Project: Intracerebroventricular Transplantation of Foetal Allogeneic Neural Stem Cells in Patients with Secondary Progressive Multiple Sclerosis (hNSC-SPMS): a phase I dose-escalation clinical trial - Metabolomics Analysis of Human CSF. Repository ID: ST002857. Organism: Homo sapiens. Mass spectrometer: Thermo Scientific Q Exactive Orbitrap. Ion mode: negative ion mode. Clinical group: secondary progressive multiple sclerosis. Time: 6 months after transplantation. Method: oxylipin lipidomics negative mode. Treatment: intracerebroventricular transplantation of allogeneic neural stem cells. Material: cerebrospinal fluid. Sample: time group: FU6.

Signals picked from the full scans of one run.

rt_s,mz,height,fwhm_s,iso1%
197,293.0131,4.9e4,3,-
197,399.0101,4.6e4,2,-
197,559.9967,4.1e4,2,-
197,282.9951,4.0e4,3,-
197,405.0895,3.7e4,2,-
197,271.2282,3.6e4,116,-
197,368.9772,3.4e4,3,-
197,446.9947,3.3e4,3,-
197,405.0276,3.0e4,2,-
197,383.0329,3.0e4,3,-
197,355.0287,2.7e4,2,-
197,280.9883,2.5e4,4,-
197,335.0420,2.3e4,1,-
197,283.0861,2.1e4,5,-
197,264.9837,2.1e4,1,-
197,407.0688,3.2e5,2,23
197,300.0436,2.5e5,3,14
197,316.0572,2.3e5,3,-
197,385.0238,2.3e5,3,19
197,320.0328,2.1e5,3,-
197,287.0447,1.5e5,3,-
197,375.0246,1.4e5,3,30
197,357.0155,1.4e5,2,-
197,413.9750,1.3e5,3,17
197,686.0124,1.1e5,2,63
197,272.9926,9.8e4,2,-
197,371.9755,9.7e4,2,-
197,301.0056,8.7e4,3,-
197,227.9859,8.6e4,2,-
197,434.9912,8.5e4,2,39
197,419.9605,8.1e4,3,-
197,208.9752,7.9e4,3,-
197,370.9774,7.7e4,2,-
197,154.9463,7.7e4,3,-
197,418.9623,7.4e4,3,-
197,321.0301,7.1e4,2,-
197,421.0845,7.0e4,2,30
197,527.0209,7.0e4,2,-
197,296.5105,6.7e4,3,-
197,461.9600,6.6e4,2,32
